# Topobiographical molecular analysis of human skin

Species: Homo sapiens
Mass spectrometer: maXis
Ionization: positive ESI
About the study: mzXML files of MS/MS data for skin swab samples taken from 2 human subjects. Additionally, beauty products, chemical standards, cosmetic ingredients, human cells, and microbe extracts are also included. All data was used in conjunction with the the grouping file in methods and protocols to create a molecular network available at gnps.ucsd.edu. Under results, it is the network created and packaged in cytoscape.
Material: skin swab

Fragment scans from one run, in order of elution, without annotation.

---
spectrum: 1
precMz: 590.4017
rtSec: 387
MZ: [107.0852,108.0523,121.0683,131.0849,133.0818,147.0792,177.1076,193.1247,209.1195,212.1319,221.1325,227.1159,245.1364,247.2071,267.0917,286.1585,297.1624,305.1529,309.1984,315.1813,335.2553,353.2169,442.2479,447.2561,528.2751,553.4075,573.3995,574.3989]
height: [84,81,94,87,185,84,87,87,124,87,118,98,77,91,94,81,111,101,94,81,94,81,81,104,81,87,999,256]

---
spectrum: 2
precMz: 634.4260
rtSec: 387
MZ: [105.0324,105.0643,111.0404,130.0797,135.0409,177.0878,178.0913,250.1296,253.1446,291.2272,331.2018,335.2583,336.8564,337.1051,338.1033,359.2115,377.1925,392.3283,416.2511,455.3761,492.2801,500.2878,526.8093,617.4205,618.4309,618.4819,619.4167,631.4417]
height: [424,124,124,140,119,999,176,124,140,207,119,217,129,688,248,129,683,129,135,176,140,150,119,150,150,119,135,140]

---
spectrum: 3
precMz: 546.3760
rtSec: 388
MZ: [107.0502,121.0645,133.0827,135.0800,145.0598,165.0879,177.1100,185.1303,221.1324,223.1472,227.1285,241.1124,262.1216,271.1537,279.1560,291.2301,321.1060,335.2543,337.1027,343.2426,403.2292,404.2318,485.3466,495.3700,527.3315,529.3702,530.3727,531.3723]
height: [63,87,186,92,60,101,163,72,58,60,58,58,67,63,92,128,69,103,78,63,289,58,69,63,63,999,515,110]

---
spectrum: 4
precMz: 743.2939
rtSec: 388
MZ: [105.0320,106.0385,111.0497,120.0812,151.1177,177.0887,215.1276,229.0874,229.1567,255.1526,287.0536,290.2286,313.1717,337.1517,349.0239,361.1317,364.3009,365.1294,366.1378,377.1997,400.2474,470.7469,497.2326,565.3362,724.3685,729.5287,740.3694,741.4032]
height: [999,337,325,300,300,462,275,387,275,300,300,362,325,337,325,287,275,711,300,375,287,387,387,287,325,362,599,474]

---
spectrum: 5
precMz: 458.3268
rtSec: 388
MZ: [101.0600,114.0564,121.0651,121.0964,133.0858,134.0831,134.9922,147.0686,157.0990,165.0860,201.1107,202.1120,209.1156,219.1765,247.2034,277.0008,279.2122,291.2289,313.2380,315.1771,316.1790,363.3044,370.1682,441.3174,441.5370,442.3214,443.3209,456.2807]
height: [72,69,138,72,141,75,75,72,72,105,338,87,245,78,120,78,81,123,275,993,165,93,108,999,81,221,87,99]

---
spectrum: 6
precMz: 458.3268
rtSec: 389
MZ: [101.0587,105.0296,107.0446,109.0985,121.0628,133.0839,157.0976,163.1326,165.0871,173.1261,177.1079,189.1638,201.1109,202.1575,209.1143,291.2233,309.0864,313.2343,314.2341,315.1782,316.1843,389.2626,439.3592,441.3190,442.3252,443.3479,455.2765,456.2803]
height: [119,63,63,61,177,143,66,61,95,61,71,61,341,122,193,90,100,285,119,999,188,63,92,597,174,90,190,124]

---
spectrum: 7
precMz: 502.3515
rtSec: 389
MZ: [119.0487,119.0877,133.0834,177.0881,177.1093,233.0678,246.2301,247.2295,253.1345,268.0835,271.1500,299.1259,337.1056,338.1104,341.1868,357.1832,359.2033,360.2028,361.2027,363.1939,400.2397,407.3348,408.3429,409.2229,424.3617,472.8058,485.3472,486.3456]
height: [91,99,115,95,155,95,95,91,91,111,166,91,135,182,95,119,701,99,95,99,91,432,115,95,353,99,999,309]

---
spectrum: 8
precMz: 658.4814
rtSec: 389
MZ: [95.0918,105.0304,121.0637,133.0819,153.1236,163.0739,172.0395,179.0034,187.0940,193.1218,221.1395,284.1407,301.1995,319.1888,341.2640,343.1525,365.1351,366.1379,395.7577,438.5386,453.3163,459.2777,513.3073,560.3321,639.4597,641.4743,642.4927,656.4929]
height: [158,495,122,189,122,423,143,127,163,133,143,133,127,138,173,173,999,296,127,127,127,204,133,133,194,229,229,260]

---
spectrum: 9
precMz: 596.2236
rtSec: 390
MZ: [105.0325,106.0347,144.0728,149.0222,149.0581,150.0607,163.0745,164.0768,193.0849,194.0861,221.1160,222.1166,227.1270,233.0743,243.1546,301.1551,309.0934,309.1880,313.2742,317.2115,341.1010,342.1014,369.1332,377.1973,397.3417,399.1437,428.7559,474.2740]
height: [564,80,26,27,616,76,999,105,450,93,300,45,25,31,26,34,26,25,38,38,322,123,137,30,29,121,26,32]

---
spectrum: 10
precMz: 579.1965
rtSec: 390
MZ: [105.0321,117.0678,143.1079,149.0581,160.9876,163.0735,164.0792,177.1139,183.2132,193.0839,195.1081,215.0200,252.1619,267.2250,276.1481,295.2293,341.1010,345.2312,399.1429,405.7557,480.8040,534.8438,545.2995,567.3856,571.9040,572.3880,572.9015,576.4175]
height: [346,44,58,546,83,999,83,127,47,259,42,49,49,44,45,42,91,44,80,47,92,45,62,49,102,92,78,94]

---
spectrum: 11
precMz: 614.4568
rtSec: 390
MZ: [105.0297,105.0704,106.0366,111.0425,139.1495,153.0917,175.1490,177.1067,195.1136,207.0547,214.1550,222.1359,269.1427,301.1342,326.2379,337.1032,373.2236,374.2459,401.1871,402.1993,436.3434,491.2927,524.7808,595.4444,597.4518,598.4600,611.3139,612.4675]
height: [306,270,270,282,317,294,282,458,317,294,294,282,270,329,282,999,282,282,435,376,294,282,317,599,670,858,282,940]

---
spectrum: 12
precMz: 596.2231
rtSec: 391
MZ: [105.0322,106.0355,117.0899,133.0838,149.0264,149.0579,150.0625,163.0731,164.0762,177.0882,193.0843,194.0893,215.1161,221.1129,222.1090,273.1647,279.1546,292.0778,301.1345,325.2325,341.0981,342.1016,360.1805,369.1317,370.1328,399.1423,415.2562,563.3737]
height: [425,96,36,55,47,712,87,999,88,44,458,108,40,151,52,38,40,39,42,48,511,113,42,185,53,199,44,38]

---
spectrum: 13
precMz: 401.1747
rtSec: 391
MZ: [105.0342,125.0911,129.0533,135.0894,149.0621,162.0628,163.0742,163.1174,167.0461,173.1470,177.0890,181.0174,189.1082,199.0012,204.1753,205.0768,236.0824,251.1463,252.0955,260.2125,271.1686,271.2243,279.1594,295.1609,296.1830,350.2845,367.2633,399.3039]
height: [188,130,175,130,149,156,156,143,130,123,136,214,162,123,143,143,234,156,156,136,130,227,156,169,175,195,162,999]

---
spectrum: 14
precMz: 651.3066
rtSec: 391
MZ: [111.0455,189.1146,221.1338,265.1600,307.1497,319.2180,325.2316,333.1520,337.1042,338.1106,339.1175,349.0576,365.1310,392.2653,409.3156,415.2173,429.3088,438.2432,442.7162,505.2718,583.2956,630.3369,631.3414,647.3876,648.3993,648.9298,649.3877,649.4463]
height: [85,76,79,76,91,134,188,79,999,170,121,85,143,76,76,79,76,82,82,82,103,82,185,112,94,203,103,137]

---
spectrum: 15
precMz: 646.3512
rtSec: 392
MZ: [107.0894,111.0418,129.0598,133.0841,149.0587,177.1081,201.1120,215.1255,221.1348,229.1298,241.1188,315.2901,323.2534,337.0987,354.2211,365.1345,411.3506,425.3210,459.2763,542.2996,603.2542,616.4169,629.3503,630.3516,631.3671,637.9468,638.4437,638.9464]
height: [75,184,77,123,88,112,91,88,88,69,72,115,123,280,75,192,91,80,72,72,99,80,999,393,104,107,77,128]

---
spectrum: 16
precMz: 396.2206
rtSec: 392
MZ: [101.0589,105.0337,106.0354,109.0653,123.0403,133.0838,142.9343,151.0372,163.0818,177.0895,178.0898,179.0726,179.1179,181.1191,185.1149,193.1993,194.1594,194.9969,195.1214,199.1246,257.1755,258.1800,271.2636,284.1643,353.1854,377.3207,378.3259,379.2122]
height: [68,94,45,40,40,42,44,44,38,999,169,42,38,38,56,45,47,40,85,44,117,56,49,42,40,284,87,47]

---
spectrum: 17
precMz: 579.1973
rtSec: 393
MZ: [91.0556,102.0678,105.0322,106.0346,133.0855,149.0571,163.0730,164.0756,193.0844,194.0872,221.1159,222.1231,243.1538,256.1107,301.2167,338.1179,341.0987,342.7603,397.2422,399.1382,480.7939,483.2828,484.7788,575.4199,576.2840,576.4108,577.2885,577.3400]
height: [70,61,568,100,126,551,999,187,353,76,159,67,61,78,63,81,135,94,83,131,113,65,67,113,74,181,168,98]

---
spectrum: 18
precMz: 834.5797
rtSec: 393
MZ: [117.0935,125.0932,143.0840,167.0794,177.1142,230.0545,251.2312,264.1914,271.2626,277.1432,311.2151,327.2019,340.2069,347.1619,359.3167,363.2393,393.9916,428.1576,429.1603,443.7456,518.2287,624.2998,657.7967,741.4520,817.5927,818.5883,831.3734,832.5754]
height: [224,224,233,224,289,215,215,215,215,345,252,224,224,336,243,233,261,261,252,252,271,261,271,224,999,364,345,271]

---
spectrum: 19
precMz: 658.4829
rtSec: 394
MZ: [105.0308,111.0424,133.0867,139.0767,163.0728,177.0907,177.1097,190.1165,213.1163,221.1323,315.2787,316.2968,337.1034,338.1079,341.2028,359.1848,365.1332,366.1272,381.2610,416.0561,440.7061,459.2811,482.3819,563.2739,641.4816,642.4843,643.4892,656.3627]
height: [169,104,212,104,208,134,363,117,108,255,134,108,281,151,108,121,268,108,208,169,108,221,199,151,999,277,199,169]

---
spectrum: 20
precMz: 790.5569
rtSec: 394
MZ: [121.1030,133.0830,145.0982,178.1134,220.9875,227.0518,231.0718,265.1727,277.0968,309.1932,315.2943,353.2101,359.3177,381.2511,397.0956,427.1555,428.1505,470.2382,495.3503,501.2663,546.8740,591.3571,626.9304,773.5608,774.5554,775.5720,788.2992,788.5750]
height: [164,235,120,126,120,136,131,126,142,126,437,180,131,186,147,180,229,131,126,126,153,224,142,999,388,191,131,229]

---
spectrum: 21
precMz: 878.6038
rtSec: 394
MZ: [105.0336,111.1158,133.0856,140.0702,177.0801,177.1148,181.0467,185.1303,227.0608,261.1497,271.2622,274.1131,278.0972,299.1946,302.1006,309.1864,319.2242,343.0033,344.1494,360.9466,476.7621,489.0561,554.3335,577.3115,581.2784,736.3503,861.6107,862.6142]
height: [456,521,803,456,521,565,434,434,521,434,478,565,456,434,500,456,456,456,456,456,521,521,456,565,608,565,999,673]

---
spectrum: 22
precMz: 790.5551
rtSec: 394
MZ: [97.0983,133.0839,153.0940,155.0856,177.1112,178.1108,221.1116,221.1348,261.1754,265.1615,271.2562,309.1910,315.2877,345.2642,353.2106,359.3055,390.1888,396.4304,428.1690,463.8963,477.2528,591.3569,597.4508,670.2769,730.5193,773.5651,774.5684,776.5652]
height: [98,106,94,98,161,142,98,212,102,165,134,142,220,98,118,98,110,114,106,110,98,232,118,98,134,999,476,122]

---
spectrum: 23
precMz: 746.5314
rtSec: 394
MZ: [97.0631,127.1463,133.0859,153.0891,166.0479,177.1112,201.1637,204.0957,221.1345,265.1639,268.1519,271.2646,315.2881,337.1023,337.1628,346.2439,353.2148,389.2405,403.2562,462.2406,547.3403,612.8972,628.3600,652.5552,656.8997,729.5358,730.5350,744.5399]
height: [114,124,181,166,138,152,128,119,190,214,124,171,147,190,119,119,138,124,171,147,224,124,124,119,119,999,519,119]

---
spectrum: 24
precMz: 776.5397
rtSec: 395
MZ: [105.0337,117.0918,181.0521,183.2066,221.1339,221.9669,242.0612,257.2415,264.1624,267.2313,271.2621,294.1472,334.1687,343.2136,358.2134,377.1927,404.3389,458.2611,518.3646,621.6252,715.5241,730.5480,749.8235,759.5446,760.5453,770.0248,773.5573,774.5677]
height: [512,384,333,320,346,320,333,359,384,320,615,359,359,500,333,320,372,359,346,359,320,359,320,910,551,589,999,410]

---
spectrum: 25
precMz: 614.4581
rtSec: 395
MZ: [129.0894,177.0945,177.1070,185.1493,201.1101,213.1232,213.1610,221.1356,233.0668,249.1557,265.1617,296.0461,296.1887,320.7499,321.1085,337.1039,353.2200,377.1963,415.2495,417.2615,517.3792,582.8422,595.3107,595.4350,597.4542,598.4589,599.4621,612.4645]
height: [74,127,175,68,119,71,76,260,71,74,136,71,71,71,82,373,82,116,192,71,93,71,79,110,999,136,105,141]

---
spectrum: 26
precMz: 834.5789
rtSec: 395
MZ: [133.1025,155.0881,177.1070,181.1190,183.1146,184.0729,191.0717,196.9171,267.1793,268.1877,271.2602,281.1559,297.1691,353.2281,354.2321,357.2207,365.1236,416.2995,480.1803,535.0687,578.2722,631.4338,635.3934,771.9569,799.5592,817.5931,818.5833,832.6057]
height: [212,232,212,222,252,424,232,212,263,272,343,272,232,232,263,232,343,232,263,252,252,222,293,222,242,999,424,232]

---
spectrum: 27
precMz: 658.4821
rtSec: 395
MZ: [95.0851,99.1148,107.0822,159.1175,163.0730,177.1130,188.0988,195.0996,240.1534,243.1420,261.1176,309.1913,337.0941,342.1974,365.1321,377.7383,381.2578,384.1059,437.0992,459.2799,482.3771,484.3062,511.2688,512.7759,621.4096,641.4822,642.4833,643.4967]
height: [141,130,147,136,315,152,141,130,163,157,147,201,136,152,407,136,195,136,136,288,163,141,141,152,201,999,445,174]

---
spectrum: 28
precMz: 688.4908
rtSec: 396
MZ: [111.0425,133.0867,151.1129,177.1107,213.2219,215.1920,221.1353,257.2477,257.8096,265.1574,271.2564,283.1673,295.1950,301.2751,315.2913,327.1968,361.2265,365.1353,381.2577,397.2411,459.2772,474.2825,537.9656,652.9061,671.4938,672.4919,685.5088,686.5104]
height: [138,432,105,211,120,98,363,193,98,153,225,163,153,232,142,116,102,247,193,123,113,105,123,105,999,490,545,142]

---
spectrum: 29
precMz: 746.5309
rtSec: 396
MZ: [133.1049,153.0892,157.0977,177.1106,181.0870,212.0276,218.1213,221.1354,228.1317,235.0614,315.2930,365.1290,366.1278,389.2455,443.1263,457.2533,465.3836,468.1757,477.2531,480.2677,481.3096,509.7328,539.3545,547.3232,727.5350,729.5341,730.5326,744.5383]
height: [110,129,234,511,129,124,110,139,129,124,167,158,167,167,115,143,115,120,124,115,134,129,120,158,124,999,454,163]

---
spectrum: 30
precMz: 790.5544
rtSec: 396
MZ: [105.0337,133.0841,153.0941,157.0977,158.1035,177.0844,177.1105,191.0993,221.1397,257.0663,265.1698,271.2640,284.1643,315.2834,330.2408,365.1286,367.1490,397.2411,423.1564,453.2615,549.9099,591.3478,599.3832,731.9282,773.5600,774.5597,776.5629,788.5735]
height: [155,373,149,144,149,132,333,132,155,126,126,149,161,190,132,155,132,172,149,132,138,138,149,132,999,678,166,247]
